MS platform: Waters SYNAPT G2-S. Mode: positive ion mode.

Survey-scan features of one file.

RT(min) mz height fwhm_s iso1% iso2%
2.52 181.086 2.1e3 4 - -
2.52 427.196 7.3e2 16 - -
2.52 272.092 7.2e2 5 - -
2.52 246.074 5.8e2 7 - -
2.52 249.149 5.7e2 6 - -
2.52 175.114 4.3e2 6 - -
2.54 471.089 6.6e3 5 - -
2.54 212.128 6.2e3 5 - -
2.54 148.039 2.9e3 4 - -
2.54 157.122 2.5e3 3 - -
2.54 212.059 2.5e3 4 - -
2.54 107.049 2.0e3 5 - -
2.54 313.160 1.6e3 7 - -
2.54 156.065 1.6e3 4 - -
2.54 236.147 1.5e3 5 - -
2.54 315.144 1.5e3 3 - -
2.54 287.091 1.4e3 11 - -
2.54 166.123 1.4e3 6 - -
2.54 197.116 1.2e3 5 - -
2.54 369.187 1.2e3 4 - -
2.54 155.106 8.9e2 4 - -
2.54 194.118 4.9e2 45 - -
2.54 149.060 4.6e2 11 - -
2.54 1035.226 4.0e2 7 - -
2.56 477.102 4.5e3 4 - -
2.56 301.071 3.2e3 4 - -
2.56 242.139 2.8e3 5 - -
2.56 343.185 1.8e3 3 - -
2.56 259.096 1.4e3 7 - -
2.56 192.103 1.4e3 3 - -
2.56 280.120 1.3e3 4 - -
2.56 139.111 1.0e3 8 - -
2.56 201.112 8.9e2 4 - -
2.56 126.022 4.2e2 6 - -
2.56 237.112 3.9e2 7 - -
2.57 351.017 2.1e3 10 - -
2.57 214.144 1.3e3 4 - -
2.57 372.237 9.2e2 5 - -
2.57 265.105 7.5e2 10 - -
2.57 520.182 6.5e2 6 - -
2.57 308.151 5.0e2 7 - -
2.57 236.127 4.9e2 7 - -
2.59 226.144 5.1e3 4 - -
2.59 248.126 3.1e3 5 - -
2.59 337.212 2.5e3 5 - -
2.59 191.071 2.1e3 3 - -
2.59 180.139 1.2e3 8 - -
2.59 265.155 1.1e3 6 - -
2.61 363.216 7.9e2 4 - -
2.61 286.108 7.6e2 5 - -
2.61 337.163 7.1e2 20 - -
2.61 201.128 5.7e2 15 - -
2.61 120.081 4.9e2 6 - -
2.61 239.089 4.5e2 4 - -
2.61 130.008 4.1e2 10 - -
2.63 233.092 3.1e3 3 - -
2.63 174.091 2.6e3 5 - -
2.63 302.142 2.4e3 3 - -
2.63 410.180 2.1e3 3 - -
2.63 186.091 1.9e3 3 - -
2.63 285.115 1.7e3 5 - -
2.63 130.050 1.4e3 4 - -
2.63 617.229 1.2e3 4 - -
2.63 247.132 1.0e3 6 - -
2.63 339.178 8.2e2 12 - -
2.63 117.071 4.7e2 8 - -
2.63 217.105 4.4e2 10 - -
2.63 215.106 3.5e2 11 - -
2.64 188.071 5.3e3 4 - -
2.64 371.130 3.7e3 6 - -
2.64 160.075 2.8e3 3 - -
2.64 173.117 2.0e3 4 - -
2.64 118.065 1.9e3 5 - -
2.64 455.187 1.8e3 3 - -
2.64 130.065 1.8e3 4 - -
2.64 146.060 1.5e3 4 - -
2.64 207.065 1.5e3 5 - -
2.64 268.116 1.3e3 4 - -
2.64 251.127 1.3e3 8 - -
2.64 453.172 1.1e3 7 - -
2.64 253.143 1.0e3 11 - -
2.64 217.122 7.4e2 23 - -
2.64 144.082 6.4e2 7 - -
2.64 319.153 4.4e2 4 - -
2.64 144.102 4.1e2 21 - -
2.64 265.143 4.1e2 7 - -
2.66 197.129 6.4e3 3 - -
2.66 244.154 3.9e3 4 - -
2.66 123.117 3.5e3 4 - -
2.66 221.128 1.9e3 8 - -
2.66 169.122 1.8e3 3 - -
2.66 297.167 1.6e3 4 - -
2.66 235.133 1.4e3 5 - -
2.66 196.133 1.4e3 6 - -
2.66 461.107 7.9e2 4 - -
2.66 261.121 7.7e2 6 - -
2.66 193.085 6.1e2 14 - -
2.66 617.237 5.9e2 8 - -
2.66 240.123 5.5e2 14 - -
2.66 123.080 5.4e2 9 - -
2.68 226.144 6.4e3 5 14 -
2.68 532.644 2.7e3 6 55 -
2.68 167.107 2.2e3 6 - -
2.68 287.055 2.1e3 5 23 -
2.68 151.112 2.0e3 5 - -
2.68 175.148 1.7e3 6 - -
2.68 280.094 1.4e3 5 - -
2.68 268.155 5.8e2 6 - -
2.68 159.117 4.4e2 45 - -
2.68 275.126 4.3e2 8 - -
2.68 307.115 4.0e2 7 - -
2.69 445.075 6.2e3 5 - -
2.69 173.133 2.3e3 5 - -
2.69 153.091 2.0e3 6 - -
2.69 273.167 1.3e3 9 - -
2.69 295.152 1.1e3 28 - -
2.69 177.054 1.1e3 18 - -
2.69 181.122 6.3e2 13 - -
2.69 144.992 4.7e2 10 - -
2.69 143.085 4.3e2 19 - -
2.69 263.165 3.7e2 8 - -
2.72 287.146 3.9e3 7 - -
2.72 279.120 1.3e3 9 - -
2.72 413.177 9.1e2 6 - -
2.72 221.117 7.8e2 9 - -
2.72 145.029 7.6e2 18 - -
2.72 123.044 6.9e2 9 - -
2.72 229.141 5.4e2 17 - -
2.72 644.182 3.7e2 11 - -
2.74 223.130 2.0e3 4 - -
2.74 325.199 1.5e3 4 - -
2.74 291.121 1.5e3 6 - -
2.74 306.131 1.1e3 5 - -
2.74 383.131 7.5e2 6 - -
2.74 221.153 5.5e2 31 - -
2.74 211.133 4.8e2 10 - -
2.76 252.160 6.9e3 4 - -
2.76 162.091 6.0e3 4 - -
2.76 269.136 3.5e3 4 20 -
2.76 161.107 1.8e3 3 - -
2.76 324.111 1.5e3 6 - -
2.76 198.112 1.1e3 6 - -
2.76 179.117 1.0e3 7 - -
2.76 293.137 8.2e2 12 - -
2.76 180.102 4.8e2 7 - -
2.76 355.174 3.8e2 13 - -
2.77 246.044 4.7e3 3 - -
2.77 174.058 2.6e3 5 - -
2.77 186.091 2.5e3 3 - -
2.77 397.219 1.6e3 4 - -
2.77 118.066 1.3e3 5 - -
2.77 465.098 1.2e3 4 - -
2.77 190.086 1.2e3 4 - -
2.77 387.161 1.1e3 4 - -
2.77 176.071 4.4e2 4 - -
2.77 263.089 4.2e2 7 - -
2.79 346.222 6.9e3 4 18 -
2.79 501.172 3.8e3 3 - -
2.79 463.086 3.8e3 5 38 -
2.79 385.146 2.6e3 3 - -
2.79 517.144 1.4e3 6 - -
2.79 207.100 1.0e3 5 - -
2.79 369.152 1.0e3 4 - -
2.79 330.227 8.0e2 4 - -
2.79 233.118 8.0e2 28 - -
2.79 173.096 7.2e2 12 - -
2.79 185.117 6.6e2 20 - -
2.79 667.298 5.3e2 6 - -
2.79 261.147 4.0e2 15 - -
2.81 285.149 2.7e3 3 - -
2.81 107.049 2.1e3 6 - -
2.81 268.141 2.0e3 9 - -
2.81 159.081 1.4e3 4 - -
2.81 147.080 9.7e2 4 - -
2.81 397.148 7.0e2 3 - -
2.81 153.055 6.7e2 4 - -
2.81 236.168 5.8e2 27 - -
2.81 369.191 4.4e2 6 - -
2.81 261.111 3.9e2 8 - -
2.81 109.065 3.7e2 18 - -
2.83 170.118 5.3e3 3 - -
2.83 175.148 4.2e3 4 - -
2.83 285.075 1.9e3 4 - -
2.83 189.128 1.6e3 4 - -
2.83 423.162 1.5e3 5 - -
2.83 239.127 1.4e3 5 - -
2.83 195.101 1.2e3 5 - -
2.83 409.182 8.7e2 7 - -
2.83 191.142 4.5e2 7 - -
2.83 309.128 4.4e2 8 - -
2.83 307.152 4.2e2 19 - -
2.83 461.107 4.1e2 5 - -
2.83 130.008 4.0e2 15 - -
2.84 191.107 1.6e3 4 - -
2.84 237.148 1.6e3 7 - -
2.84 255.159 1.1e3 5 - -
2.84 177.127 6.2e2 10 - -
2.84 158.003 4.9e2 19 - -
2.86 427.167 4.7e3 6 16 -
2.86 371.167 1.9e3 5 - -
2.86 214.086 1.4e3 6 - -
2.86 193.122 1.1e3 7 - -
2.86 306.131 1.0e3 5 - -
2.86 295.187 1.0e3 5 - -
2.86 395.223 5.8e2 5 - -
2.86 341.193 4.6e2 9 - -
2.86 335.186 4.2e2 6 - -
2.88 275.091 6.7e3 4 - -
2.88 491.118 3.9e3 3 - -
2.88 235.108 3.4e3 3 - -
2.88 277.118 2.8e3 6 - -
2.88 134.097 2.5e3 4 - -
2.88 268.154 2.3e3 4 19 -
2.88 250.144 2.0e3 5 - -
2.88 197.118 1.2e3 4 - -
2.88 290.136 8.8e2 3 - -
2.88 371.207 8.7e2 9 - -
2.88 233.081 6.7e2 3 - -
2.88 279.159 5.7e2 19 - -
2.88 401.144 5.1e2 5 - -
2.89 149.060 4.8e3 5 - -
2.89 121.065 1.7e3 5 - -
2.89 240.159 1.7e3 4 - -
2.89 331.127 1.6e3 5 - -
2.89 135.117 1.5e3 7 - -
2.89 257.080 1.4e3 4 - -
2.89 181.050 1.3e3 7 - -
2.89 267.134 1.2e3 5 - -
2.89 179.107 1.2e3 5 - -
2.89 249.150 9.0e2 7 - -
2.89 242.138 8.6e2 8 - -
2.89 203.127 6.8e2 9 - -
2.89 413.179 4.7e2 8 - -
2.91 121.101 4.9e3 6 - -
2.91 195.174 4.8e3 6 13 -
2.91 213.185 4.0e3 6 11 -
2.91 389.216 2.7e3 4 - -
2.91 447.092 2.7e3 5 - -
2.91 107.085 2.3e3 7 - -
2.91 387.162 1.9e3 6 - -
2.91 227.128 1.4e3 6 - -
2.91 235.168 1.2e3 5 - -
2.91 442.128 1.2e3 4 - -
2.91 443.134 9.7e2 4 - -
2.91 761.177 8.8e2 4 - -
2.91 473.167 8.0e2 5 - -
2.91 473.206 7.2e2 6 - -
2.91 487.196 7.1e2 5 - -
2.91 149.133 6.3e2 8 - -
2.91 237.112 5.5e2 10 - -
2.91 337.020 4.4e2 10 - -
2.91 277.143 4.2e2 7 - -
2.91 293.020 4.0e2 8 - -
2.91 191.070 3.7e2 7 - -
2.93 267.157 4.1e3 6 18 -
2.93 170.060 3.4e3 4 - -
2.93 253.141 1.6e3 4 - -
2.93 317.102 7.9e2 5 - -
2.93 343.040 6.4e2 12 - -
2.93 407.087 6.0e2 16 - -
2.93 199.076 5.6e2 15 - -
2.93 223.095 5.5e2 18 - -
2.93 245.154 4.9e2 3 - -
2.93 263.164 3.9e2 7 - -
2.93 144.992 3.4e2 13 - -
2.95 277.047 3.4e3 12 21 -
2.95 226.144 3.0e3 5 - -
2.95 413.996 1.0e3 7 - -
2.95 353.033 6.7e2 11 - -
2.95 339.017 4.9e2 10 - -
2.95 433.001 4.9e2 10 - -
2.95 371.034 4.1e2 11 - -
2.95 150.092 3.7e2 11 - -
2.96 311.161 1.3e3 5 - -
2.96 116.976 8.0e2 8 - -
2.96 282.097 3.7e2 5 - -
2.99 130.050 5.0e3 5 - -
2.99 167.107 2.3e3 8 - -
2.99 151.075 2.1e3 5 - -
2.99 653.169 1.8e3 5 - -
2.99 330.135 1.8e3 5 - -
2.99 297.167 1.5e3 7 - -
2.99 208.095 1.4e3 6 - -
2.99 207.100 1.0e3 6 - -
2.99 231.137 4.8e2 10 - -
2.99 206.047 4.5e2 7 - -
3.01 266.138 6.8e3 5 22 -
3.01 130.065 5.3e3 5 - -
3.01 308.151 2.9e3 5 - -
3.01 269.172 2.9e3 14 29 -
3.01 140.107 2.1e3 4 - -
3.01 149.096 2.0e3 6 - -
3.01 241.143 1.6e3 5 - -
3.01 111.080 1.0e3 5 - -
3.01 163.111 1.0e3 9 - -
3.01 248.130 9.2e2 5 - -
3.01 309.167 7.3e2 8 - -
3.01 195.137 6.2e2 10 - -
3.01 181.122 5.9e2 5 - -
3.01 316.120 5.0e2 8 - -
3.03 264.121 5.0e3 4 - -
3.03 125.096 3.6e3 4 - -
3.03 297.075 2.7e3 4 - -
3.03 218.138 2.1e3 4 - -
3.03 612.227 1.5e3 4 - -
3.03 191.143 1.0e3 7 - -
3.03 139.111 8.4e2 4 - -
3.03 265.106 7.8e2 5 - -
3.03 103.008 6.1e2 29 - -
3.03 325.198 4.7e2 9 - -
3.03 182.118 4.6e2 6 - -
3.03 280.095 3.8e2 18 - -
3.03 301.125 3.6e2 7 - -
3.04 337.037 9.5e2 16 - -
3.04 209.153 9.3e2 5 - -
3.06 251.162 7.2e3 4 - -
3.06 383.112 5.9e3 4 - -
3.06 237.148 3.9e3 4 15 -
3.06 219.138 1.8e3 5 - -
3.06 107.049 1.4e3 4 - -
3.08 419.133 3.2e3 4 - -
3.08 321.167 1.2e3 8 - -
3.08 547.068 9.3e2 4 - -
3.08 193.159 7.7e2 6 - -
3.08 225.110 4.2e2 10 - -
3.08 169.121 3.9e2 14 - -
3.09 669.139 6.8e3 4 - -
3.09 464.066 5.8e3 4 - -
3.09 465.072 5.8e3 4 - -
3.09 212.089 4.8e3 4 - -
3.09 285.076 3.2e3 13 19 -
3.09 347.133 2.5e3 4 - -
3.09 149.060 2.2e3 5 - -
3.09 692.123 1.2e3 4 - -
3.09 246.043 8.3e2 4 - -
3.09 204.060 7.4e2 4 - -
3.09 144.081 6.1e2 6 - -
3.09 211.170 5.1e2 18 - -
3.09 215.002 4.9e2 4 - -
3.09 187.008 4.5e2 4 - -
3.09 307.057 4.2e2 7 - -
3.11 379.100 2.5e3 3 - -
3.11 313.162 2.1e3 4 - -
3.11 181.086 1.8e3 4 - -
3.11 413.215 1.7e3 5 - -
3.11 319.060 1.7e3 4 - -
3.11 304.061 1.2e3 6 - -
3.11 250.046 1.1e3 4 - -
3.11 330.228 8.3e2 5 - -
3.11 188.071 4.2e2 5 - -
3.11 179.070 4.1e2 8 - -
3.11 286.083 3.5e2 5 - -
3.13 667.296 2.3e3 4 - -
3.13 471.087 1.1e3 5 - -
3.13 302.196 6.6e2 5 - -
3.13 487.059 5.7e2 4 - -
3.13 346.167 5.3e2 7 - -
3.15 192.102 6.3e3 4 - -
3.15 255.134 6.2e3 4 - -
3.15 237.124 4.2e3 4 - -
3.16 293.136 1.4e3 5 - -
3.16 193.122 1.3e3 6 - -
3.16 204.102 1.2e3 6 - -
3.16 225.149 7.7e2 4 - -
3.16 311.145 7.1e2 9 - -
3.16 277.143 4.9e2 5 - -
3.18 309.110 6.7e3 4 - -
3.18 107.049 6.2e3 4 - -
3.18 267.101 5.7e3 4 20 -
3.18 365.102 4.9e3 4 - -
3.18 133.065 4.6e3 4 - -
3.18 226.144 4.5e3 4 - -
3.18 339.122 3.2e3 4 - -
3.18 255.101 3.0e3 4 - -
3.18 147.044 2.8e3 4 - -
3.18 401.123 1.7e3 5 - -
3.18 347.091 1.7e3 6 - -
3.18 263.055 1.5e3 4 - -
3.18 253.144 1.3e3 4 - -
3.18 135.080 1.3e3 5 - -
3.18 517.112 1.2e3 5 - -
3.18 337.107 1.1e3 4 - -
3.18 503.124 1.1e3 3 - -
3.18 151.112 9.6e2 6 - -
3.18 463.095 6.8e2 7 - -
3.18 137.060 4.9e2 20 - -
3.20 269.136 2.4e3 5 - -
3.20 259.097 1.7e3 6 - -
3.20 189.054 1.0e3 4 - -
3.20 199.021 4.2e2 9 - -
3.21 379.223 6.7e2 4 - -
3.21 345.151 6.1e2 7 - -
3.21 252.159 4.4e2 13 - -
3.23 156.065 5.8e3 5 - -
3.23 163.112 4.2e3 5 7 -
3.23 240.160 2.4e3 6 20 -
3.23 121.101 2.3e3 5 - -
3.23 191.143 1.7e3 5 - -
3.23 351.016 1.6e3 19 28 -
3.23 357.189 1.4e3 7 - -
